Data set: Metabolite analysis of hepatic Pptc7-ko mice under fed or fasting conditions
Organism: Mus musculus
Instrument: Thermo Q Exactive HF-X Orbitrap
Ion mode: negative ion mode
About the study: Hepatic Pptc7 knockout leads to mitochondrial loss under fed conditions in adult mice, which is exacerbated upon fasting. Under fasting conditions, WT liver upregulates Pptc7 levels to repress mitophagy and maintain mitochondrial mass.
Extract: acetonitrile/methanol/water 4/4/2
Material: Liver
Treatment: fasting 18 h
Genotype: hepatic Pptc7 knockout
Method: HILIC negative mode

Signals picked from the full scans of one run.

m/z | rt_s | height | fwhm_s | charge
335.9017 | 674 | 7.3e5 | 8 | -
228.0509 | 674 | 7.3e5 | 3 | -
525.9811 | 674 | 6.9e5 | 3 | -
207.0140 | 674 | 6.6e5 | 12 | -
463.9780 | 674 | 5.9e5 | 5 | -
134.0166 | 674 | 4.8e6 | 11 | -
195.9051 | 674 | 4.7e6 | 8 | -
165.0396 | 674 | 3.5e6 | 7 | -
209.0297 | 674 | 3.1e6 | 7 | 1
272.8830 | 674 | 3.0e6 | 6 | -
187.1080 | 674 | 2.9e6 | 4 | 1
147.0290 | 674 | 2.9e6 | 7 | -
370.8683 | 674 | 2.0e6 | 5 | 1
87.0077 | 674 | 1.9e6 | 13 | -
192.9107 | 674 | 1.6e6 | 7 | -
199.0006 | 674 | 1.4e6 | 3 | -
196.9027 | 674 | 1.3e6 | 8 | -
91.0291 | 674 | 1.1e6 | 6 | -
314.9653 | 674 | 9.8e5 | 4 | -
116.9819 | 674 | 8.1e5 | 13 | -
587.1271 | 674 | 7.8e5 | 4 | -
213.0164 | 674 | 7.7e5 | 9 | -
364.0819 | 674 | 7.0e5 | 3 | -
288.9495 | 674 | 6.6e5 | 6 | -
313.0039 | 674 | 6.0e5 | 10 | -
236.0231 | 675 | 9.5e5 | 4 | -
446.9639 | 675 | 5.8e5 | 4 | -
205.0347 | 675 | 4.1e6 | 5 | 1
364.5078 | 675 | 8.3e5 | 3 | -
135.9700 | 675 | 7.7e5 | 29 | -
260.0884 | 675 | 5.9e5 | 7 | -
173.0922 | 675 | 5.8e5 | 4 | -
241.0020 | 676 | 4.4e6 | 6 | -
146.0813 | 676 | 3.5e6 | 5 | 1
523.1679 | 676 | 2.3e6 | 3 | -
407.0061 | 676 | 1.6e6 | 4 | -
652.0463 | 676 | 1.3e6 | 4 | 1
326.0209 | 676 | 1.3e6 | 4 | 2
502.9943 | 676 | 1.0e6 | 3 | -
610.1129 | 676 | 8.2e5 | 5 | 1
355.5024 | 676 | 8.1e5 | 4 | -
369.0212 | 676 | 7.5e5 | 4 | -
282.9985 | 676 | 5.6e5 | 4 | -
519.0532 | 677 | 4.3e6 | 3 | 1
213.9608 | 677 | 2.3e6 | 5 | -
495.0421 | 677 | 1.5e6 | 5 | -
332.1114 | 677 | 1.4e6 | 4 | -
555.0088 | 677 | 8.7e5 | 5 | -
234.0015 | 677 | 8.5e5 | 4 | -
486.8986 | 677 | 6.4e5 | 2 | -
504.1250 | 677 | 5.9e5 | 3 | -
253.0091 | 678 | 4.3e6 | 4 | -
462.9535 | 678 | 3.6e6 | 3 | 1
480.9638 | 678 | 2.9e6 | 3 | -
166.0171 | 678 | 2.4e6 | 12 | -
305.0275 | 678 | 2.4e6 | 4 | -
268.9737 | 678 | 2.1e6 | 3 | -
538.9793 | 678 | 2.0e6 | 3 | 1
420.9970 | 678 | 1.8e6 | 4 | -
290.9398 | 678 | 1.7e6 | 4 | -
540.9305 | 678 | 1.7e6 | 3 | 1
152.0014 | 678 | 1.4e6 | 9 | -
250.9724 | 678 | 1.3e6 | 3 | -
504.9093 | 678 | 1.2e6 | 3 | -
400.9710 | 678 | 1.2e6 | 3 | -
515.0336 | 678 | 8.6e5 | 3 | -
308.9500 | 678 | 6.2e5 | 5 | -
168.9899 | 678 | 4.5e6 | 4 | -
96.9686 | 678 | 4.4e6 | 7 | -
250.9875 | 678 | 3.9e6 | 5 | -
365.0015 | 678 | 2.9e6 | 3 | -
111.0077 | 678 | 2.4e6 | 5 | 1
744.0839 | 678 | 2.1e6 | 3 | 1
271.9313 | 678 | 2.1e6 | 5 | -
152.9949 | 678 | 1.8e6 | 5 | -
386.9276 | 678 | 1.5e6 | 7 | 1
341.0039 | 678 | 1.4e6 | 3 | -
522.9201 | 678 | 1.3e6 | 3 | -
274.9800 | 678 | 1.2e6 | 5 | -
408.9215 | 678 | 9.3e5 | 4 | -
472.0623 | 678 | 9.0e5 | 3 | -
170.4578 | 678 | 8.5e5 | 4 | -
171.5551 | 678 | 7.9e5 | 4 | -
352.9573 | 678 | 7.9e5 | 5 | -
246.9677 | 679 | 2.6e6 | 4 | -
328.9565 | 679 | 2.1e6 | 6 | -
261.0014 | 679 | 1.7e6 | 5 | -
334.9465 | 679 | 1.7e6 | 5 | 1
401.5214 | 679 | 1.1e6 | 3 | -
460.9922 | 679 | 9.1e5 | 3 | -
410.5266 | 679 | 8.8e5 | 3 | -
248.7291 | 679 | 8.3e5 | 4 | -
430.9345 | 679 | 7.9e5 | 5 | -
458.5204 | 679 | 7.0e5 | 3 | -
363.0332 | 679 | 6.8e5 | 5 | -
424.9699 | 679 | 5.7e5 | 3 | -
404.9381 | 679 | 4.1e6 | 6 | 1
422.9488 | 679 | 4.0e6 | 6 | 1
327.9601 | 679 | 3.4e6 | 6 | -
378.0261 | 679 | 2.6e6 | 3 | 1
102.0550 | 679 | 2.6e6 | 8 | -
386.0620 | 679 | 1.8e6 | 4 | -
401.0251 | 679 | 1.5e6 | 3 | -
766.0657 | 679 | 6.6e5 | 3 | -
301.0521 | 679 | 6.5e5 | 3 | -
294.9932 | 679 | 6.5e5 | 3 | -
410.0078 | 679 | 6.2e5 | 3 | -
406.0014 | 680 | 3.3e6 | 3 | -
111.0078 | 680 | 2.9e6 | 3 | 1
694.2216 | 680 | 2.1e6 | 3 | 1
346.6068 | 680 | 1.1e6 | 3 | 2
382.5294 | 680 | 1.1e6 | 3 | -
482.9153 | 680 | 9.9e5 | 5 | -
132.9139 | 680 | 9.4e5 | 5 | -
328.9375 | 680 | 6.9e5 | 2 | -
409.1099 | 680 | 6.8e5 | 3 | -
266.9398 | 680 | 6.5e5 | 3 | -
117.9277 | 680 | 5.8e5 | 15 | -
384.9662 | 680 | 4.6e6 | 3 | 1
124.0064 | 680 | 4.4e6 | 28 | -
273.0380 | 680 | 3.8e6 | 3 | 1
211.0007 | 680 | 2.4e6 | 3 | -
464.0977 | 680 | 1.6e6 | 3 | -
501.1312 | 680 | 1.3e6 | 3 | -
351.0151 | 680 | 1.3e6 | 3 | -
91.0291 | 680 | 1.1e6 | 2 | -
288.9785 | 680 | 1.0e6 | 3 | -
480.9721 | 680 | 9.3e5 | 3 | -
311.0149 | 680 | 7.0e5 | 3 | -
444.0677 | 680 | 7.0e5 | 2 | -
262.9528 | 680 | 7.0e5 | 2 | -
217.0826 | 680 | 7.0e5 | 3 | -
133.1114 | 680 | 6.0e5 | 5 | -
395.9995 | 680 | 5.5e5 | 2 | -
402.9947 | 681 | 3.0e6 | 3 | -
388.0137 | 681 | 2.2e6 | 3 | 1
462.9444 | 681 | 1.1e6 | 2 | -
402.9762 | 681 | 9.3e5 | 2 | -
296.0514 | 681 | 7.3e5 | 4 | -
140.0109 | 681 | 7.0e5 | 3 | -
480.9538 | 681 | 6.9e5 | 2 | -
626.0519 | 681 | 6.1e5 | 3 | -
465.9909 | 682 | 2.2e6 | 4 | 1
136.9902 | 682 | 1.6e6 | 9 | -
134.8937 | 682 | 1.3e6 | 13 | -
130.9563 | 682 | 9.8e5 | 16 | -
209.9336 | 682 | 9.2e5 | 14 | -
543.9688 | 682 | 7.4e5 | 3 | -
256.9190 | 682 | 6.5e5 | 15 | -
304.0607 | 683 | 1.2e6 | 4 | -
76.9689 | 683 | 7.2e5 | 32 | -
326.0737 | 684 | 9.2e5 | 4 | 2
653.1551 | 684 | 7.4e5 | 4 | 1
313.0440 | 685 | 1.3e6 | 3 | 1
662.1570 | 685 | 1.1e6 | 3 | 1
79.9563 | 685 | 9.1e5 | 2 | -
330.5747 | 685 | 8.6e5 | 3 | 2
254.0151 | 685 | 7.3e5 | 11 | -
334.8964 | 685 | 7.0e5 | 13 | -
123.9010 | 685 | 5.8e5 | 17 | -
332.1713 | 685 | 5.6e5 | 5 | -
338.0661 | 685 | 5.5e5 | 3 | -
395.0874 | 685 | 5.4e5 | 5 | -
237.9499 | 685 | 1.6e6 | 12 | -
462.1104 | 685 | 9.5e5 | 5 | -
220.0644 | 686 | 2.5e6 | 4 | 1
101.0597 | 686 | 1.1e6 | 5 | -
83.0491 | 686 | 7.1e5 | 4 | -
426.1615 | 687 | 9.6e5 | 5 | 1
231.0271 | 687 | 6.0e5 | 7 | -
252.4905 | 687 | 7.1e5 | 3 | -
505.9883 | 688 | 3.6e6 | 6 | 1
247.0568 | 688 | 2.3e6 | 5 | 1
527.9696 | 688 | 8.1e5 | 7 | 1
229.0461 | 688 | 6.8e5 | 5 | -
243.0271 | 688 | 8.1e5 | 4 | -
95.9791 | 689 | 7.3e5 | 28 | -
467.0347 | 690 | 1.8e6 | 4 | 1
157.0050 | 690 | 1.2e6 | 59 | -
96.9590 | 690 | 9.5e5 | 4 | -
155.9460 | 690 | 8.4e5 | 21 | -
292.9456 | 690 | 4.4e6 | 16 | -
174.9537 | 690 | 4.2e6 | 16 | -
156.9976 | 690 | 3.4e6 | 66 | 1
236.9527 | 690 | 2.2e6 | 12 | -
288.9087 | 690 | 1.4e6 | 11 | -
508.8126 | 690 | 1.4e6 | 6 | 1
396.8648 | 690 | 8.2e5 | 15 | -
263.4762 | 690 | 6.0e5 | 4 | -
325.6015 | 690 | 5.8e5 | 3 | -
652.2112 | 690 | 5.5e5 | 3 | 1
233.9238 | 691 | 4.4e6 | 16 | 1
210.9310 | 691 | 3.9e6 | 13 | -
286.9117 | 691 | 3.2e6 | 11 | -
234.9211 | 691 | 2.9e6 | 16 | -
314.9299 | 691 | 2.8e6 | 11 | -
430.8352 | 691 | 2.7e6 | 6 | 1
311.9013 | 691 | 2.4e6 | 13 | -
293.8908 | 691 | 2.0e6 | 14 | -
315.9268 | 691 | 1.8e6 | 11 | -
312.8986 | 691 | 1.6e6 | 13 | -
469.8852 | 691 | 1.2e6 | 5 | 1
412.8244 | 691 | 9.8e5 | 7 | 1
233.9776 | 691 | 8.9e5 | 19 | -
252.9872 | 691 | 8.8e5 | 4 | -
254.9607 | 691 | 8.5e5 | 13 | -
295.9200 | 691 | 8.4e5 | 11 | -
474.8421 | 691 | 7.9e5 | 14 | 1
364.8889 | 691 | 7.8e5 | 5 | 1
550.7691 | 691 | 7.6e5 | 5 | 1
234.9754 | 691 | 7.3e5 | 18 | -
352.8573 | 691 | 6.8e5 | 8 | 1
448.8458 | 691 | 6.1e5 | 7 | 1
294.8878 | 691 | 1.3e6 | 13 | -
307.1145 | 691 | 9.4e5 | 5 | 1
337.8978 | 691 | 7.8e5 | 16 | -
140.9852 | 691 | 7.5e5 | 15 | -
373.8973 | 691 | 6.7e5 | 10 | -
293.9450 | 691 | 6.3e5 | 14 | -
272.8831 | 693 | 3.7e6 | 3 | -
261.0726 | 693 | 3.4e6 | 3 | 1
336.8984 | 693 | 2.9e6 | 17 | -
275.0884 | 693 | 1.8e6 | 3 | -
411.1282 | 693 | 1.1e6 | 4 | 2
318.5114 | 693 | 8.2e5 | 5 | -
273.8829 | 693 | 8.1e5 | 5 | -
203.0667 | 693 | 6.8e5 | 6 | -
274.8800 | 693 | 6.3e5 | 16 | -
350.8602 | 693 | 6.3e5 | 14 | -
290.0992 | 694 | 4.6e6 | 3 | 1
546.0754 | 694 | 4.1e6 | 3 | 2
248.9834 | 694 | 3.9e6 | 3 | -
115.0027 | 694 | 3.9e6 | 4 | -
195.0503 | 694 | 3.8e6 | 3 | -
195.9052 | 694 | 3.7e6 | 3 | 1
365.9827 | 694 | 3.2e6 | 3 | 1
326.9608 | 694 | 1.9e6 | 2 | -
444.9874 | 694 | 1.8e6 | 2 | -
461.9732 | 694 | 1.6e6 | 4 | -
378.0258 | 694 | 1.4e6 | 2 | -
383.9938 | 694 | 1.4e6 | 3 | -
477.9988 | 694 | 1.2e6 | 2 | -
442.0591 | 694 | 1.2e6 | 2 | -
129.0183 | 694 | 1.1e6 | 15 | -
192.9107 | 694 | 1.1e6 | 3 | -
196.9026 | 694 | 1.0e6 | 3 | -
205.0347 | 694 | 9.5e5 | 6 | -
585.0642 | 694 | 7.6e5 | 3 | -
595.9826 | 694 | 7.4e5 | 3 | -
443.9603 | 694 | 7.3e5 | 3 | -
330.9890 | 694 | 7.3e5 | 2 | -
401.0059 | 694 | 6.7e5 | 3 | -
424.0329 | 694 | 6.3e5 | 8 | -
205.0711 | 694 | 6.0e5 | 4 | -
348.1660 | 694 | 5.8e5 | 3 | -
329.0639 | 694 | 5.5e5 | 3 | -
400.0215 | 694 | 4.9e6 | 3 | 1
518.0050 | 694 | 3.8e6 | 3 | 1
232.9519 | 694 | 3.3e6 | 2 | -
198.9575 | 694 | 3.0e6 | 3 | -
111.0077 | 694 | 2.4e6 | 9 | -
232.0101 | 694 | 2.2e6 | 4 | -
422.0171 | 694 | 1.9e6 | 3 | 1
547.0562 | 694 | 1.8e6 | 3 | 2
192.0173 | 694 | 1.8e6 | 4 | -
135.0289 | 694 | 1.7e6 | 14 | -
209.0297 | 694 | 1.5e6 | 13 | -
298.0331 | 694 | 1.5e6 | 3 | -
226.9414 | 694 | 1.5e6 | 3 | -
322.9295 | 694 | 1.5e6 | 3 | -
565.0680 | 694 | 1.3e6 | 3 | 2
336.9995 | 694 | 1.3e6 | 3 | -
556.0624 | 694 | 9.6e5 | 3 | 1
212.9620 | 694 | 8.5e5 | 3 | -
269.9951 | 694 | 8.1e5 | 3 | -
274.1295 | 694 | 8.0e5 | 5 | -
574.0711 | 694 | 6.5e5 | 2 | -
478.0867 | 694 | 6.2e5 | 4 | -
384.0325 | 695 | 3.4e6 | 4 | 1
156.9354 | 695 | 2.7e6 | 12 | -
367.9716 | 695 | 1.7e6 | 3 | -
573.0861 | 695 | 1.6e6 | 3 | -
184.9849 | 695 | 1.4e6 | 12 | -
427.9389 | 695 | 9.4e5 | 2 | -
539.9520 | 695 | 9.1e5 | 3 | -
685.1017 | 695 | 6.3e5 | 2 | -
120.9798 | 695 | 6.0e5 | 4 | -
445.9498 | 695 | 6.0e5 | 2 | -
261.0377 | 695 | 5.7e5 | 4 | -
148.9636 | 695 | 5.6e5 | 3 | -
519.9937 | 695 | 2.4e6 | 3 | 1
579.9613 | 695 | 2.3e6 | 3 | -
308.0052 | 695 | 1.4e6 | 3 | -
361.6042 | 695 | 1.2e6 | 4 | -
420.0213 | 695 | 1.2e6 | 3 | -
725.1087 | 695 | 1.1e6 | 3 | -
362.4906 | 695 | 8.4e5 | 3 | -
329.9870 | 695 | 8.3e5 | 2 | -
428.1310 | 695 | 5.6e5 | 4 | -
460.0277 | 697 | 4.2e6 | 3 | 1
112.0506 | 697 | 2.5e6 | 13 | -
482.0092 | 697 | 1.5e6 | 3 | -
197.8943 | 697 | 1.0e6 | 10 | -
80.9622 | 697 | 8.6e5 | 6 | -
268.9831 | 697 | 5.5e5 | 7 | -
292.9232 | 697 | 3.6e6 | 4 | -
314.9043 | 697 | 2.1e6 | 4 | -
273.0015 | 697 | 2.1e6 | 4 | -
198.9172 | 697 | 1.4e6 | 6 | -
158.9245 | 697 | 1.1e6 | 5 | -
336.8867 | 697 | 7.6e5 | 6 | -
373.1013 | 697 | 7.3e5 | 4 | -
167.5035 | 697 | 5.9e5 | 2 | -
334.8796 | 698 | 2.9e6 | 5 | -
336.0157 | 698 | 1.7e6 | 4 | -
257.1137 | 698 | 9.2e5 | 4 | -
394.8450 | 698 | 2.1e6 | 6 | 1
679.1930 | 698 | 8.3e5 | 8 | -
590.7678 | 698 | 5.8e5 | 8 | -
96.9509 | 699 | 1.6e6 | 7 | -
255.9124 | 699 | 1.3e6 | 9 | -
470.8335 | 699 | 1.3e6 | 8 | 1
454.8119 | 699 | 1.2e6 | 6 | -
514.7787 | 699 | 1.0e6 | 6 | 1
303.1306 | 699 | 7.7e5 | 5 | -
392.8563 | 699 | 4.7e6 | 9 | 1
452.8234 | 699 | 2.0e6 | 8 | 1
332.8892 | 699 | 1.6e6 | 9 | 1
316.8756 | 699 | 1.4e6 | 9 | -
452.0491 | 699 | 1.3e6 | 4 | -
410.8666 | 699 | 1.1e6 | 7 | 1
101.0233 | 699 | 1.0e6 | 24 | -
175.0939 | 699 | 8.8e5 | 12 | -
572.7575 | 699 | 6.0e5 | 9 | -
296.8690 | 700 | 4.3e6 | 8 | -
166.0171 | 700 | 2.8e6 | 10 | -
74.0237 | 700 | 2.8e6 | 13 | -
315.8789 | 700 | 2.3e6 | 9 | 1
319.0908 | 700 | 2.2e6 | 5 | -
510.0267 | 700 | 2.1e6 | 4 | 1
512.7903 | 700 | 2.0e6 | 8 | 1
165.0396 | 700 | 1.9e6 | 13 | 1
152.0014 | 700 | 1.6e6 | 11 | -
174.7964 | 700 | 1.6e6 | 12 | -
272.9237 | 700 | 1.2e6 | 9 | -
91.0290 | 700 | 1.1e6 | 6 | -
299.1012 | 700 | 9.4e5 | 4 | -
398.1196 | 700 | 9.0e5 | 4 | -
494.7800 | 700 | 8.1e5 | 9 | 1
256.9096 | 700 | 7.9e5 | 9 | -
530.8012 | 700 | 7.0e5 | 8 | -
579.0269 | 700 | 6.3e5 | 4 | -
175.0989 | 700 | 6.0e5 | 12 | -
436.0753 | 700 | 5.9e5 | 4 | -
474.0306 | 700 | 5.7e5 | 4 | -
252.6636 | 700 | 5.6e5 | 8 | -
274.8721 | 701 | 4.8e6 | 8 | -
176.9500 | 701 | 2.3e6 | 13 | -
352.8491 | 701 | 1.9e6 | 7 | 1
248.9833 | 701 | 1.2e6 | 7 | -
275.8718 | 701 | 8.1e5 | 10 | -
652.1039 | 701 | 8.1e5 | 6 | 1
152.9949 | 701 | 7.0e5 | 4 | -
174.9036 | 701 | 7.0e5 | 7 | -
98.9548 | 701 | 6.9e5 | 7 | -
345.0571 | 701 | 6.8e5 | 3 | -
781.2534 | 701 | 1.7e6 | 4 | 1
261.1089 | 702 | 6.8e5 | 6 | -
88.9870 | 702 | 3.5e6 | 7 | -
390.1231 | 702 | 1.5e6 | 3 | -
486.6709 | 702 | 7.6e5 | 3 | 2
372.0133 | 702 | 6.0e5 | 4 | -
235.9128 | 703 | 5.1e6 | 8 | 1
313.8902 | 703 | 4.3e6 | 8 | -
236.9101 | 703 | 3.3e6 | 9 | -
188.0557 | 703 | 9.9e5 | 10 | -
338.8864 | 703 | 8.9e5 | 7 | -
276.8948 | 703 | 8.2e5 | 10 | -
96.9520 | 703 | 7.8e5 | 6 | -
356.8979 | 703 | 5.6e5 | 8 | -
203.0667 | 703 | 1.2e6 | 3 | -
432.8239 | 703 | 1.1e6 | 9 | 1
372.8571 | 704 | 5.0e6 | 8 | 1
426.8890 | 704 | 4.3e6 | 7 | 1
270.9346 | 704 | 2.6e6 | 7 | -
486.8560 | 704 | 2.5e6 | 6 | 1
504.8665 | 704 | 1.9e6 | 5 | 1
468.8452 | 704 | 1.8e6 | 7 | 1
450.8349 | 704 | 1.3e6 | 7 | -
295.8794 | 704 | 8.7e5 | 8 | -
240.5154 | 704 | 7.3e5 | 4 | -
564.8331 | 704 | 7.2e5 | 5 | 1
582.8438 | 704 | 6.2e5 | 4 | 1
223.0196 | 704 | 5.8e5 | 12 | -
314.8878 | 705 | 1.9e6 | 4 | -
91.0291 | 705 | 1.2e6 | 5 | -
192.9107 | 705 | 1.0e6 | 6 | -
522.0332 | 705 | 4.5e6 | 3 | 1
195.9051 | 705 | 2.9e6 | 7 | 1
116.9275 | 705 | 2.0e6 | 8 | -
